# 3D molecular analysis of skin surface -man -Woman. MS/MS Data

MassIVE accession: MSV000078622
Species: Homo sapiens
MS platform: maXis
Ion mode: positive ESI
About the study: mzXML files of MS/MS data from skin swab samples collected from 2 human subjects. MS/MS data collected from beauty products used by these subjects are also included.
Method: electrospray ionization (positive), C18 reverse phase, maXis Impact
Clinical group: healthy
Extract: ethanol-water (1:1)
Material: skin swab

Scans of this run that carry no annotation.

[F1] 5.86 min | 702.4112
mass | 227.1975 | 421.3350 | 483.2655 | 617.3206 | 674.1367 | 678.3378 | 686.4079 | 698.7687 | 699.9349 | 702.4070
rel_int | 20 | 13 | 9 | 9 | 10 | 9 | 9 | 9 | 25 | 100

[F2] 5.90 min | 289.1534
mass | 108.9959 | 123.9221 | 146.1163 | 182.1571 | 213.1179 | 235.2094 | 270.2908 | 271.0898 | 272.1656 | 289.1537
rel_int | 26 | 22 | 23 | 25 | 19 | 23 | 19 | 24 | 30 | 100

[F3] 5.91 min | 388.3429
mass | 153.0976 | 206.0732 | 223.1389 | 269.2455 | 270.2493 | 315.1542 | 327.2586 | 367.1429 | 386.3253 | 388.3413
rel_int | 17 | 12 | 20 | 36 | 14 | 12 | 13 | 19 | 100 | 42

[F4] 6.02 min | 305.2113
mass | 114.0973 | 181.0441 | 196.1001 | 207.1546 | 221.0882 | 279.1310 | 286.1979 | 290.1949 | 303.1520 | 305.2130
rel_int | 43 | 29 | 35 | 27 | 33 | 25 | 36 | 25 | 23 | 100

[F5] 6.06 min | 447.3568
mass | 193.1268 | 268.2664 | 314.0286 | 345.1915 | 352.8212 | 355.0865 | 365.1401 | 365.2276 | 425.2344 | 445.3140
rel_int | 31 | 34 | 35 | 33 | 34 | 42 | 30 | 30 | 35 | 100

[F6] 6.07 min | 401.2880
mass | 268.9938 | 279.1979 | 296.2949 | 311.2135 | 383.2605 | 398.3126 | 399.2059 | 399.3061 | 399.3558 | 401.2866
rel_int | 18 | 18 | 43 | 18 | 18 | 18 | 19 | 18 | 60 | 100

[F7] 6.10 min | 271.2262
mass | 101.0589 | 123.1171 | 139.1126 | 141.1293 | 215.1973 | 217.1927 | 225.2250 | 250.1490 | 254.2213 | 271.2271
rel_int | 31 | 33 | 34 | 44 | 35 | 100 | 34 | 44 | 33 | 57

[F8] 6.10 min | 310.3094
mass | 107.0825 | 133.0877 | 161.1326 | 209.1074 | 238.1952 | 291.1978 | 292.3079 | 293.2341 | 308.2292 | 310.3092
rel_int | 18 | 20 | 23 | 17 | 23 | 18 | 20 | 20 | 28 | 100

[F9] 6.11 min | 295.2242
mass | 103.0696 | 129.0908 | 160.1329 | 161.8077 | 213.0512 | 219.2160 | 257.2510 | 293.2101 | 293.2412 | 295.2251
rel_int | 50 | 58 | 75 | 47 | 63 | 47 | 48 | 87 | 72 | 100

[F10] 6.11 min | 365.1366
mass | 213.1006 | 246.1889 | 319.1844 | 321.2322 | 325.2003 | 327.1909 | 345.2026 | 363.2166 | 363.2552 | 365.1363
rel_int | 9 | 12 | 10 | 11 | 9 | 10 | 10 | 22 | 10 | 100

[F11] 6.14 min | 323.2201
mass | 107.0825 | 111.1153 | 177.0947 | 203.1781 | 261.1910 | 270.0785 | 275.1984 | 289.2128 | 302.1898 | 323.2157
rel_int | 26 | 30 | 42 | 26 | 33 | 28 | 33 | 26 | 32 | 100

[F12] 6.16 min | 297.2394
mass | 107.0516 | 126.1120 | 135.1182 | 147.1175 | 181.1140 | 219.2188 | 250.0954 | 265.1558 | 295.2278 | 297.2369
rel_int | 52 | 46 | 43 | 56 | 44 | 41 | 46 | 51 | 75 | 100

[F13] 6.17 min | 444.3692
mass | 109.0979 | 151.0704 | 157.1007 | 239.1053 | 300.1692 | 356.2387 | 380.8757 | 401.1895 | 441.3126 | 444.3690
rel_int | 12 | 11 | 9 | 9 | 11 | 11 | 13 | 9 | 11 | 100

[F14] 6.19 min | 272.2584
mass | 95.0912 | 111.0795 | 115.1093 | 123.1142 | 139.1523 | 154.1262 | 155.1087 | 220.2198 | 237.2198 | 255.2327
rel_int | 48 | 46 | 44 | 66 | 52 | 54 | 41 | 43 | 74 | 100

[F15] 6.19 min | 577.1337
mass | 150.0226 | 232.0518 | 253.2145 | 294.8344 | 360.2124 | 385.0841 | 400.1891 | 403.2806 | 575.3341 | 577.1351
rel_int | 29 | 33 | 32 | 33 | 32 | 59 | 43 | 33 | 43 | 100

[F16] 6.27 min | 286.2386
mass | 109.1061 | 111.1120 | 131.0018 | 137.1336 | 179.1265 | 211.2090 | 232.1429 | 239.2405 | 245.0722 | 284.3024
rel_int | 56 | 51 | 56 | 53 | 52 | 78 | 60 | 100 | 52 | 83

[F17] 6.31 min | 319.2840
mass | 124.0373 | 133.0943 | 152.0969 | 152.8735 | 169.1188 | 177.1606 | 278.2272 | 279.1974 | 281.2029 | 282.3020
rel_int | 76 | 87 | 76 | 52 | 40 | 55 | 27 | 100 | 63 | 95

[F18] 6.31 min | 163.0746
mass | 105.0345 | 106.0343 | 132.0859 | 145.0812 | 146.0777 | 146.0946 | 147.1043 | 161.0767 | 161.1116 | 163.0748
rel_int | 84 | 35 | 21 | 38 | 84 | 29 | 43 | 47 | 73 | 100

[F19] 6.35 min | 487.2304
mass | 131.0884 | 142.9342 | 144.0763 | 213.1094 | 227.1965 | 365.1399 | 425.1837 | 464.9150 | 483.9446 | 487.2334
rel_int | 6 | 7 | 6 | 6 | 7 | 6 | 8 | 6 | 6 | 100

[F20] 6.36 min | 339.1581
mass | 142.9344 | 221.2334 | 222.1461 | 238.0938 | 279.1779 | 312.0811 | 323.3118 | 337.1112 | 337.1909 | 339.1569
rel_int | 13 | 15 | 13 | 16 | 12 | 13 | 12 | 15 | 14 | 100

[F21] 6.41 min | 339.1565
mass | 142.9376 | 175.1375 | 199.1415 | 259.1043 | 265.0973 | 275.1832 | 279.1944 | 279.2343 | 301.1449 | 339.1578
rel_int | 17 | 8 | 9 | 9 | 8 | 9 | 13 | 8 | 19 | 100

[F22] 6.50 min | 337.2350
mass | 100.0451 | 121.0982 | 139.1478 | 173.0944 | 239.0561 | 278.1912 | 291.2030 | 334.6718 | 335.3166 | 337.2356
rel_int | 16 | 14 | 18 | 17 | 16 | 19 | 26 | 24 | 14 | 100

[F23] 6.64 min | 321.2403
mass | 172.9424 | 185.0644 | 199.1414 | 247.7276 | 257.0451 | 278.0979 | 306.3240 | 319.1127 | 319.2198 | 321.2397
rel_int | 8 | 7 | 7 | 8 | 7 | 7 | 7 | 7 | 19 | 100

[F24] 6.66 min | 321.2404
mass | 122.8588 | 175.1428 | 245.2344 | 251.1730 | 263.1631 | 291.1588 | 319.1846 | 319.2261 | 319.2664 | 321.2430
rel_int | 17 | 18 | 17 | 17 | 17 | 16 | 20 | 98 | 29 | 100

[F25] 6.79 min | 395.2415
mass | 117.0865 | 181.0066 | 233.2023 | 265.1537 | 268.1160 | 310.2692 | 327.1627 | 377.2095 | 393.2677 | 395.2390
rel_int | 19 | 24 | 18 | 19 | 24 | 18 | 18 | 20 | 32 | 100

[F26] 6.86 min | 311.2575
mass | 109.0999 | 183.1095 | 189.1645 | 195.0733 | 197.1133 | 219.2132 | 253.1514 | 309.2083 | 309.2509 | 311.2552
rel_int | 24 | 23 | 18 | 21 | 23 | 18 | 22 | 50 | 31 | 100

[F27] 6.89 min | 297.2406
mass | 93.0604 | 162.1421 | 173.1886 | 193.2014 | 236.0254 | 236.2150 | 243.2034 | 257.2496 | 269.1209 | 297.2375
rel_int | 31 | 27 | 26 | 29 | 22 | 25 | 24 | 22 | 29 | 100

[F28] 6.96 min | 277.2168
mass | 121.0302 | 133.0945 | 181.1219 | 195.1455 | 204.9778 | 221.1505 | 235.1211 | 255.1280 | 275.1950 | 277.2158
rel_int | 41 | 39 | 35 | 35 | 35 | 44 | 33 | 37 | 39 | 100

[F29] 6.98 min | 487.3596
mass | 129.0953 | 210.1100 | 233.0749 | 241.0511 | 287.1922 | 318.6905 | 344.1940 | 447.2384 | 485.2897 | 487.3593
rel_int | 8 | 8 | 10 | 8 | 7 | 8 | 7 | 10 | 13 | 100

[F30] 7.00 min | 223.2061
mass | 99.8918 | 113.0940 | 143.9547 | 173.0865 | 182.1036 | 188.0192 | 190.9974 | 202.0534 | 206.1992 | 223.2053
rel_int | 28 | 31 | 32 | 39 | 30 | 29 | 26 | 26 | 65 | 100

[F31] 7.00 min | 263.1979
mass | 141.1339 | 153.0189 | 160.1261 | 160.2041 | 203.1837 | 261.0847 | 261.1309 | 261.1877
rel_int | 29 | 25 | 30 | 8 | 26 | 33 | 100 | 21

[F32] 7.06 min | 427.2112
mass | 108.1064 | 109.1040 | 133.1013 | 142.9395 | 185.1050 | 328.7054 | 362.8274 | 379.4474 | 396.3564 | 427.2106
rel_int | 3 | 2 | 2 | 5 | 2 | 3 | 2 | 3 | 3 | 100

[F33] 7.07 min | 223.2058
mass | 107.1174 | 111.0733 | 132.9934 | 135.1140 | 172.1189 | 210.1705 | 211.1324 | 215.0224 | 221.0823 | 223.2038
rel_int | 37 | 36 | 50 | 51 | 37 | 47 | 40 | 36 | 56 | 100

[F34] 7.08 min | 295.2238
mass | 102.0356 | 109.0999 | 143.0508 | 160.1328 | 167.1396 | 226.7587 | 251.1957 | 252.2021 | 257.2546 | 293.2465
rel_int | 34 | 48 | 41 | 48 | 40 | 40 | 35 | 44 | 39 | 100

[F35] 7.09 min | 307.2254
mass | 141.0134 | 150.1106 | 161.1376 | 177.1371 | 189.1235 | 259.2171 | 304.2831 | 305.1656 | 305.2440 | 307.2254
rel_int | 13 | 12 | 13 | 10 | 10 | 10 | 10 | 12 | 19 | 100

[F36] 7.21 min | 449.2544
mass | 369.2970 | 370.2976 | 371.2984 | 449.2568
rel_int | 100 | 16 | 9 | 12

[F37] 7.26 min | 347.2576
mass | 113.9144 | 130.9971 | 151.0872 | 219.0242 | 235.2367 | 235.7468 | 327.3928 | 345.1540 | 345.2392 | 347.2559
rel_int | 15 | 11 | 15 | 12 | 12 | 14 | 11 | 13 | 12 | 100

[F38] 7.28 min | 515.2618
mass | 85.1031 | 142.9381 | 205.1002 | 239.1432 | 259.2067 | 482.3082 | 482.8197 | 512.8167 | 513.3583 | 515.2637
rel_int | 3 | 4 | 3 | 3 | 3 | 3 | 3 | 3 | 13 | 100

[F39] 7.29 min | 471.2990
mass | 133.0820 | 177.1120 | 178.1131 | 195.1237 | 247.9062 | 285.2782 | 378.2348 | 391.3413 | 392.3436 | 393.3441
rel_int | 8 | 6 | 5 | 12 | 5 | 7 | 5 | 100 | 25 | 7

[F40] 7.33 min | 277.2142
mass | 149.0188 | 175.1162 | 180.1055 | 205.0462 | 222.9269 | 224.2244 | 227.8540 | 241.0758 | 275.1111 | 277.2150
rel_int | 17 | 18 | 11 | 12 | 20 | 21 | 17 | 20 | 13 | 100

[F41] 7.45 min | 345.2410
mass | 111.0461 | 171.0346 | 183.1768 | 212.2040 | 233.1539 | 301.3704 | 310.6800 | 343.0503 | 343.2184 | 345.2386
rel_int | 6 | 9 | 8 | 7 | 6 | 6 | 7 | 7 | 9 | 100

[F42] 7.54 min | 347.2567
mass | 125.1303 | 127.1466 | 176.8536 | 251.2327 | 253.2525 | 327.2852 | 345.1211 | 345.1628 | 345.2393 | 347.2549
rel_int | 9 | 9 | 8 | 7 | 9 | 8 | 10 | 8 | 58 | 100

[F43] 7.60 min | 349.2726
mass | 118.9026 | 144.1048 | 175.1453 | 199.0347 | 211.1815 | 233.1841 | 292.2429 | 325.1982 | 347.2537 | 349.2695
rel_int | 9 | 11 | 10 | 11 | 15 | 10 | 11 | 10 | 60 | 100

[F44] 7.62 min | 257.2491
mass | 78.9837 | 97.0635 | 98.0661 | 131.1088 | 153.1321 | 169.9922 | 202.1805 | 219.2130 | 237.2175 | 257.2482
rel_int | 29 | 36 | 29 | 31 | 27 | 37 | 28 | 28 | 31 | 100

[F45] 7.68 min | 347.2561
mass | 216.1474 | 226.0279 | 305.2069 | 313.9541 | 328.2111 | 341.7905 | 345.0744 | 345.1524 | 345.2448 | 347.2573
rel_int | 4 | 4 | 5 | 6 | 4 | 4 | 5 | 5 | 10 | 100

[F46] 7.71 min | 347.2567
mass | 195.0704 | 195.1732 | 201.0982 | 204.9264 | 233.1841 | 309.3271 | 329.1674 | 345.1989 | 345.2407 | 347.2556
rel_int | 4 | 3 | 4 | 4 | 3 | 3 | 3 | 4 | 8 | 100

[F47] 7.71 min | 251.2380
mass | 123.1170 | 141.1244 | 165.1562 | 193.1294 | 207.1805 | 207.2092 | 209.0784 | 233.2182 | 234.2278 | 251.2371
rel_int | 33 | 33 | 27 | 36 | 39 | 39 | 32 | 35 | 23 | 100

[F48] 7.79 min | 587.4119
mass | 122.1099 | 133.0853 | 232.1338 | 250.1803 | 306.1326 | 334.0202 | 371.2210 | 375.1988 | 585.8627 | 587.4135
rel_int | 13 | 11 | 18 | 15 | 11 | 11 | 10 | 13 | 11 | 100

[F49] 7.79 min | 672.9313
mass | 314.6741 | 347.2582 | 628.4085 | 669.9149 | 669.9513 | 670.1799 | 670.4608 | 670.9797 | 671.3809 | 672.9369
rel_int | 28 | 69 | 52 | 27 | 42 | 28 | 58 | 27 | 42 | 100

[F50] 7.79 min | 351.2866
mass | 236.0589 | 242.9737 | 269.2286 | 289.6901 | 295.2785 | 321.6890 | 349.1840 | 349.1975 | 349.2652 | 351.2876
rel_int | 17 | 10 | 13 | 12 | 10 | 14 | 13 | 12 | 45 | 100

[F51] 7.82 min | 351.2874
mass | 132.9337 | 304.2550 | 309.2374 | 313.1648 | 327.6562 | 348.7615 | 349.1914 | 349.2211 | 349.2721 | 351.2861
rel_int | 9 | 9 | 11 | 8 | 9 | 9 | 12 | 9 | 19 | 100

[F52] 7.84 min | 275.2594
mass | 99.0442 | 134.9978 | 140.1048 | 150.0105 | 257.2484 | 258.2463 | 259.2484 | 273.0947 | 273.1681 | 273.2076
rel_int | 16 | 47 | 30 | 36 | 100 | 50 | 15 | 76 | 22 | 52

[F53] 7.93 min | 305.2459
mass | 173.1336 | 217.0029 | 230.8983 | 231.1827 | 247.2394 | 250.1835 | 259.1652 | 265.2529 | 303.2319 | 305.2489
rel_int | 51 | 58 | 40 | 44 | 47 | 46 | 44 | 46 | 64 | 100

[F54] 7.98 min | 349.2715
mass | 209.9398 | 235.2645 | 249.0388 | 268.9184 | 330.1937 | 330.9388 | 343.1792 | 347.2531 | 347.2838 | 349.2715
rel_int | 5 | 3 | 4 | 4 | 4 | 4 | 5 | 3 | 5 | 100

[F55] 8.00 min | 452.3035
mass | 199.1509 | 241.1837 | 254.1528 | 370.2267 | 381.2942 | 382.2993 | 389.2130 | 414.2677 | 450.7386 | 452.2988
rel_int | 43 | 45 | 44 | 51 | 100 | 61 | 40 | 43 | 41 | 60

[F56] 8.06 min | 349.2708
mass | 142.9983 | 148.1199 | 218.1710 | 281.7739 | 284.7551 | 295.1520 | 299.2453 | 327.2129 | 347.2888 | 349.2709
rel_int | 4 | 4 | 8 | 6 | 5 | 5 | 4 | 3 | 4 | 100

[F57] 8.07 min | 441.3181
mass | 137.1358 | 215.0222 | 273.1810 | 311.1497 | 324.2711 | 338.2232 | 384.8667 | 401.2849 | 423.3683 | 441.3173
rel_int | 15 | 14 | 12 | 16 | 12 | 17 | 12 | 17 | 13 | 100

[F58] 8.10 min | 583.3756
mass | 131.0838 | 239.2374 | 247.0108 | 277.8789 | 315.2252 | 547.3574 | 568.4893 | 580.8752 | 581.3942 | 583.3718
rel_int | 18 | 15 | 14 | 15 | 25 | 14 | 16 | 21 | 17 | 100

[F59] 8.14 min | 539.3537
mass | 223.0871 | 347.2205 | 353.2955 | 435.2650 | 496.9015 | 500.3546 | 520.5749 | 528.3505 | 537.3413 | 539.3537
rel_int | 13 | 13 | 12 | 15 | 12 | 14 | 16 | 15 | 20 | 100

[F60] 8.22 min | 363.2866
mass | 195.1176 | 199.1077 | 251.1254 | 252.9169 | 268.9608 | 304.2376 | 361.1251 | 361.2405 | 361.3312 | 363.2852
rel_int | 14 | 14 | 8 | 11 | 11 | 15 | 15 | 12 | 31 | 100

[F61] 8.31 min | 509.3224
mass | 179.0654 | 203.1778 | 315.0062 | 419.2389 | 439.3443 | 501.9861 | 503.3426 | 507.4020 | 507.6756 | 509.3231
rel_int | 19 | 15 | 16 | 16 | 15 | 17 | 32 | 15 | 19 | 100

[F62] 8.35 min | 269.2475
mass | 109.0977 | 128.0413 | 134.0236 | 135.1153 | 137.1289 | 153.1296 | 205.1892 | 223.2078 | 250.1518 | 267.1649
rel_int | 51 | 54 | 49 | 55 | 55 | 60 | 56 | 56 | 66 | 100

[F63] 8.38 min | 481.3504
mass | 155.8607 | 167.0701 | 179.0333 | 239.1389 | 277.9420 | 351.8268 | 403.3206 | 411.2048 | 479.3845 | 481.3481
rel_int | 7 | 7 | 7 | 8 | 8 | 9 | 8 | 7 | 7 | 100

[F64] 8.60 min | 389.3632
mass | 111.1173 | 115.0752 | 125.1282 | 127.1466 | 197.2263 | 255.2672 | 313.3072 | 314.3051 | 314.3281 | 369.3465
rel_int | 38 | 33 | 33 | 38 | 63 | 57 | 100 | 30 | 31 | 33

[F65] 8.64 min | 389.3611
mass | 113.1320 | 117.0923 | 149.0220 | 150.0250 | 175.1321 | 197.2193 | 200.0467 | 279.1543 | 317.0792 | 347.2948
rel_int | 36 | 65 | 100 | 42 | 39 | 36 | 33 | 39 | 34 | 33

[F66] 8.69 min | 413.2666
mass | 178.1396 | 397.0103 | 411.3452 | 413.2666
rel_int | 5 | 4 | 100 | 29

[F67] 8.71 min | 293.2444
mass | 95.0775 | 134.0995 | 158.9643 | 160.1338 | 161.0918 | 161.1348 | 235.0445 | 273.2138 | 277.1559 | 291.1515
rel_int | 22 | 20 | 17 | 100 | 4 | 22 | 31 | 12 | 20 | 15

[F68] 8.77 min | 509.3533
mass | 270.9915 | 315.2461 | 331.0150 | 344.7514 | 359.0461 | 372.9928 | 467.1400 | 506.8712 | 507.3321 | 509.3513
rel_int | 17 | 18 | 17 | 16 | 17 | 16 | 17 | 18 | 47 | 100

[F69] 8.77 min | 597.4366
mass | 201.1291 | 213.1121 | 304.9774 | 359.0272 | 401.9746 | 451.3748 | 524.3052 | 595.3130 | 595.3884 | 597.4339
rel_int | 11 | 12 | 10 | 12 | 10 | 17 | 10 | 11 | 17 | 100

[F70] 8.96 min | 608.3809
mass | 135.0017 | 223.0634 | 294.9026 | 471.9485 | 474.9672 | 504.9015 | 565.5963 | 572.2469 | 582.7016 | 608.3792
rel_int | 65 | 44 | 39 | 46 | 43 | 36 | 46 | 41 | 39 | 100

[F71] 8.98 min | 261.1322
mass | 80.1073 | 150.9748 | 157.9273 | 180.2068 | 221.9441 | 221.9856 | 245.1094 | 259.0824 | 259.1553 | 261.1310
rel_int | 7 | 7 | 8 | 4 | 8 | 10 | 8 | 9 | 6 | 100

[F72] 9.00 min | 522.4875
mass | 117.9863 | 205.9733 | 263.2468 | 264.2617 | 266.2422 | 329.0120 | 397.9388 | 507.4135 | 520.3254 | 522.4864
rel_int | 65 | 64 | 74 | 64 | 74 | 65 | 70 | 71 | 64 | 100

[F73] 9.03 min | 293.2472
mass | 84.0963 | 158.9643 | 160.1323 | 161.1362 | 213.1846 | 226.9502 | 238.1241 | 273.2198 | 274.2181 | 291.1956
rel_int | 11 | 24 | 100 | 18 | 10 | 10 | 16 | 11 | 18 | 10

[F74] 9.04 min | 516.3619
mass | 117.0865 | 134.9445 | 135.0061 | 168.9764 | 221.1413 | 315.0053 | 450.9623 | 513.2986 | 513.9707 | 516.3604
rel_int | 20 | 21 | 18 | 20 | 20 | 26 | 24 | 23 | 21 | 100

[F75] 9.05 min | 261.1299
mass | 177.0229 | 187.0599 | 200.0438 | 234.1240 | 245.9545 | 247.1326 | 259.0883 | 259.1328 | 261.1309
rel_int | 19 | 14 | 6 | 9 | 6 | 13 | 14 | 17 | 100

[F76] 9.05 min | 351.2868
mass | 199.1806 | 221.8107 | 260.2650 | 261.1133 | 311.1918 | 318.9103 | 331.2647 | 349.1837 | 349.2520 | 351.2902
rel_int | 23 | 27 | 20 | 18 | 23 | 22 | 24 | 100 | 31 | 23

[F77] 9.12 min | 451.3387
mass | 135.0023 | 214.1855 | 252.8757 | 267.1588 | 278.9951 | 315.0093 | 361.1118 | 381.2990 | 449.1954 | 451.3394
rel_int | 35 | 34 | 33 | 39 | 34 | 43 | 34 | 100 | 34 | 56

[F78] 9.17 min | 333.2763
mass | 150.0154 | 202.1441 | 259.0658 | 291.1518 | 331.0767 | 331.1111 | 331.1854
rel_int | 38 | 36 | 9 | 6 | 25 | 100 | 33

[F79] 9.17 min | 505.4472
mass | 132.9865 | 163.0709 | 197.2207 | 226.1267 | 255.2710 | 270.9759 | 302.9650 | 354.9062 | 411.9518 | 503.3378
rel_int | 100 | 71 | 50 | 52 | 58 | 100 | 52 | 54 | 70 | 52

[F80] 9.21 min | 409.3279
mass | 114.0930 | 195.0953 | 270.9804 | 339.1646 | 350.3241 | 375.2254 | 393.3663 | 407.2269 | 407.3032 | 409.3220
rel_int | 22 | 17 | 30 | 20 | 17 | 17 | 14 | 22 | 16 | 100

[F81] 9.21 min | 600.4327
mass | 115.1136 | 219.9384 | 248.1663 | 266.0117 | 273.1844 | 430.9053 | 493.2484 | 565.8660 | 567.4200 | 598.4712
rel_int | 100 | 60 | 59 | 55 | 63 | 58 | 58 | 65 | 65 | 63

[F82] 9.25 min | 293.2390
mass | 103.9078 | 126.8820 | 130.0173 | 142.1192 | 160.1340 | 161.1350 | 162.1319 | 179.0760 | 226.9536 | 293.2423
rel_int | 18 | 21 | 25 | 24 | 100 | 78 | 22 | 21 | 21 | 98

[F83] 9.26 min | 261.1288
mass | 107.9721 | 150.0132 | 172.8459 | 193.0882 | 222.8766 | 241.1348 | 246.9049 | 259.0803 | 259.1274 | 261.1325
rel_int | 6 | 7 | 8 | 6 | 8 | 6 | 5 | 13 | 6 | 100

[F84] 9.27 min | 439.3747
mass | 107.9576 | 253.8805 | 270.9822 | 365.9356 | 369.1903 | 369.9900 | 371.1585 | 373.2473 | 437.2344 | 439.3781
rel_int | 21 | 21 | 26 | 18 | 16 | 19 | 24 | 20 | 100 | 65

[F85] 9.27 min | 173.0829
mass | 76.9750 | 134.8570 | 145.0695 | 158.9272 | 158.9698 | 159.0903 | 173.0789
rel_int | 16 | 15 | 15 | 14 | 19 | 15 | 100

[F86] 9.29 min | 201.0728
mass | 130.0606 | 131.1182 | 135.0026 | 158.9648 | 160.0683 | 184.0967 | 187.1227 | 190.7694 | 199.1307 | 201.0748
rel_int | 46 | 47 | 21 | 31 | 26 | 26 | 29 | 31 | 43 | 100

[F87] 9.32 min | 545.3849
mass | 134.9998 | 270.9774 | 271.0017 | 275.9286 | 393.0512 | 485.6582 | 543.2788 | 543.3881 | 543.4491 | 545.3856
rel_int | 55 | 71 | 31 | 28 | 29 | 29 | 43 | 79 | 29 | 100

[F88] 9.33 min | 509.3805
mass | 122.0987 | 135.9103 | 233.9017 | 343.1272 | 349.4342 | 421.2415 | 503.5695 | 506.4453 | 507.3349 | 509.3789
rel_int | 8 | 10 | 8 | 9 | 8 | 10 | 9 | 9 | 14 | 100

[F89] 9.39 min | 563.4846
mass | 270.9788 | 273.0626 | 295.9458 | 313.3370 | 355.1570 | 362.9520 | 372.3547 | 375.8423 | 561.3816 | 561.4142
rel_int | 44 | 62 | 48 | 54 | 50 | 43 | 47 | 55 | 100 | 73

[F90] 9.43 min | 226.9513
mass | 118.8657 | 143.9568 | 158.9591 | 159.1026 | 161.0163 | 169.0853 | 171.0918 | 183.0905 | 184.1072 | 184.9913
rel_int | 56 | 38 | 100 | 55 | 48 | 44 | 37 | 44 | 45 | 19

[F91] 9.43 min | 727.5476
mass | 270.9753 | 386.0785 | 657.4191 | 704.7747 | 719.9507 | 723.6615 | 724.4457 | 725.2150 | 725.9149 | 727.5494
rel_int | 27 | 20 | 19 | 21 | 21 | 19 | 25 | 25 | 32 | 100

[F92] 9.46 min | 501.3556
mass | 226.9535 | 252.8984 | 430.9223 | 433.2133 | 459.2385 | 498.3008 | 498.4198 | 499.2549 | 499.3586 | 499.4038
rel_int | 100 | 51 | 49 | 50 | 64 | 94 | 42 | 77 | 90 | 44

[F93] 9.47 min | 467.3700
mass | 134.9995 | 239.1022 | 270.9793 | 285.1118 | 335.7139 | 364.8891 | 397.9273 | 453.4813 | 465.1726 | 467.3709
rel_int | 11 | 10 | 11 | 6 | 8 | 7 | 7 | 7 | 7 | 100

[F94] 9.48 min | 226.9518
mass | 78.9325 | 90.9718 | 120.0753 | 128.0415 | 158.9625 | 182.0849 | 184.1019 | 185.1127 | 197.0994 | 199.1135
rel_int | 54 | 45 | 35 | 45 | 100 | 38 | 47 | 39 | 55 | 39

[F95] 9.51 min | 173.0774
mass | 115.0346 | 137.9202 | 146.0971 | 158.0938 | 165.9478 | 173.0791
rel_int | 10 | 10 | 14 | 10 | 7 | 100

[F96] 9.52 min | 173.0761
mass | 88.0663 | 99.0344 | 160.1111 | 173.0771
rel_int | 9 | 4 | 6 | 100

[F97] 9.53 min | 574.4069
mass | 142.9425 | 164.9196 | 335.2146 | 356.2802 | 551.9589 | 571.0467 | 571.3294 | 571.4072 | 571.9575 | 574.4007
rel_int | 20 | 36 | 16 | 17 | 15 | 15 | 16 | 24 | 15 | 100

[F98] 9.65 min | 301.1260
mass | 164.8982 | 181.0869 | 200.0045 | 216.0567 | 233.1050 | 262.1500 | 272.1558 | 299.0974 | 299.1972 | 301.1248
rel_int | 16 | 23 | 17 | 22 | 12 | 14 | 24 | 60 | 25 | 100

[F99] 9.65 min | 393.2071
mass | 132.9888 | 324.9954 | 330.2550 | 354.1790 | 362.1905 | 371.2037 | 376.4099 | 391.0988 | 391.1392 | 391.1776
rel_int | 63 | 76 | 95 | 54 | 83 | 56 | 95 | 100 | 59 | 98

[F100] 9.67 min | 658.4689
mass | 76.0782 | 96.0446 | 202.9964 | 231.1982 | 256.2672 | 397.2682 | 611.4457 | 654.9241 | 654.9954 | 658.4696
rel_int | 74 | 67 | 70 | 66 | 66 | 72 | 100 | 72 | 82 | 89

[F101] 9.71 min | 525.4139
mass | 142.9649 | 158.9166 | 164.9364 | 260.8045 | 265.9692 | 311.1846 | 354.8269 | 509.3920 | 522.6018 | 525.4068
rel_int | 19 | 31 | 15 | 21 | 17 | 16 | 15 | 15 | 15 | 100

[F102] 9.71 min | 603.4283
mass | 134.0143 | 134.9999 | 150.9796 | 245.0064 | 247.0199 | 293.2232 | 380.9642 | 580.8961 | 601.0465 | 603.4219
rel_int | 18 | 21 | 17 | 20 | 19 | 23 | 22 | 18 | 20 | 100

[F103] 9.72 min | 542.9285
mass | 134.9987 | 250.2554 | 270.9765 | 406.9593 | 407.2466 | 409.0157 | 442.0842 | 474.9372 | 522.4951 | 541.3083
rel_int | 44 | 67 | 100 | 50 | 43 | 48 | 44 | 98 | 69 | 45

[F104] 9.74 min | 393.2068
mass | 129.9898 | 167.0441 | 174.9949 | 238.8954 | 265.9600 | 280.0724 | 307.7324 | 343.7650 | 351.1027 | 393.2054
rel_int | 22 | 21 | 28 | 25 | 29 | 30 | 24 | 22 | 22 | 100

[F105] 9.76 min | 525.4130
mass | 90.9925 | 262.1175 | 265.9627 | 451.3665 | 457.9417 | 492.2847 | 511.2757 | 521.5467 | 523.2798 | 525.4166
rel_int | 29 | 19 | 21 | 21 | 19 | 22 | 19 | 18 | 24 | 100

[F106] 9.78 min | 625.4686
mass | 129.9833 | 226.9536 | 271.0015 | 315.0026 | 421.8918 | 434.3027 | 496.2147 | 540.8954 | 569.3659 | 625.4624
rel_int | 13 | 11 | 16 | 12 | 11 | 12 | 11 | 12 | 11 | 100

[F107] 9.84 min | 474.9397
mass | 134.9987 | 184.8938 | 203.0786 | 226.9564 | 251.1159 | 270.9803 | 271.9785 | 300.0240 | 338.9603 | 473.3364
rel_int | 41 | 22 | 23 | 22 | 20 | 100 | 27 | 22 | 30 | 23

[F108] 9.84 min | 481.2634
mass | 95.1241 | 123.9421 | 175.1400 | 353.8307 | 365.8929 | 399.1903 | 478.1777 | 478.7916 | 479.2724 | 481.2574
rel_int | 30 | 28 | 37 | 31 | 25 | 28 | 29 | 44 | 35 | 100

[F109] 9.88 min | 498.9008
mass | 77.9945 | 90.9775 | 158.9608 | 226.9495 | 294.9446 | 362.9236 | 433.2166 | 473.5803 | 496.3299 | 497.2619
rel_int | 25 | 26 | 23 | 100 | 28 | 78 | 27 | 28 | 24 | 27

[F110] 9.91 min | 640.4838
mass | 135.0050 | 200.9604 | 241.8586 | 314.9950 | 398.0549 | 509.4136 | 591.0490 | 603.9309 | 637.4465 | 640.4843
rel_int | 46 | 26 | 26 | 35 | 27 | 33 | 24 | 31 | 25 | 100

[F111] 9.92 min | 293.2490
mass | 91.9885 | 141.1105 | 158.9635 | 160.1328 | 161.1367 | 226.9469 | 229.9561 | 250.1870 | 273.2213 | 293.2485
rel_int | 29 | 26 | 47 | 100 | 50 | 45 | 23 | 25 | 22 | 37

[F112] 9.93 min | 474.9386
mass | 134.9987 | 270.0065 | 270.9800 | 305.0820 | 406.9667 | 414.2821 | 459.2891 | 472.3315 | 473.3380 | 473.4246
rel_int | 42 | 25 | 89 | 27 | 23 | 22 | 28 | 40 | 100 | 22

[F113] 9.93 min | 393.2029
mass | 135.0048 | 203.0334 | 225.0806 | 270.9819 | 307.7820 | 325.9797 | 326.9830 | 391.1503 | 391.2814
rel_int | 100 | 80 | 94 | 67 | 52 | 74 | 50 | 65 | 76

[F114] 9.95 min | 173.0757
mass | 107.9679 | 116.0681 | 125.1350 | 132.0039 | 137.1781 | 148.9789 | 158.1002 | 160.1010 | 160.9735 | 173.0770
rel_int | 10 | 14 | 8 | 6 | 8 | 8 | 9 | 7 | 6 | 100

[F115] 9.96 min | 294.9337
mass | 82.9776 | 90.9738 | 158.8242 | 158.9639 | 160.1355 | 160.1564 | 226.9538 | 254.1691 | 292.1787 | 293.2514
rel_int | 22 | 18 | 17 | 58 | 100 | 19 | 58 | 17 | 17 | 66

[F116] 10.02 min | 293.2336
mass | 156.9858 | 160.1361 | 226.9474 | 273.2140 | 291.2910
rel_int | 37 | 100 | 48 | 39 | 40

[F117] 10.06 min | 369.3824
mass | 108.9482 | 141.9793 | 165.9709 | 173.0734 | 201.1519 | 209.2195 | 236.0366 | 242.9303 | 308.7045 | 325.3224
rel_int | 100 | 84 | 66 | 66 | 68 | 76 | 73 | 64 | 64 | 66

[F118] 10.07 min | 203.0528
mass | 114.9515 | 134.0192 | 137.1268 | 143.9593 | 158.8393 | 186.0921 | 201.0710 | 201.1633 | 203.0506
rel_int | 38 | 33 | 45 | 37 | 57 | 45 | 100 | 45 | 50

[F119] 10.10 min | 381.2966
mass | 99.8699 | 119.9946 | 213.1907 | 221.1686 | 296.1243 | 315.0202 | 316.3003 | 379.2072 | 379.2808 | 379.3273
rel_int | 65 | 35 | 52 | 67 | 55 | 100 | 80 | 47 | 78 | 42

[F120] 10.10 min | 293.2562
mass | 114.1314 | 118.1464 | 160.1347 | 164.0312 | 191.0414 | 202.9200 | 250.1425 | 274.2219 | 291.1010
rel_int | 38 | 7 | 100 | 33 | 51 | 4 | 19 | 35 | 26

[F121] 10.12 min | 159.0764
mass | 116.0680 | 117.9734 | 128.9076 | 131.0610 | 146.0830 | 157.0856
rel_int | 57 | 38 | 62 | 57 | 100 | 53
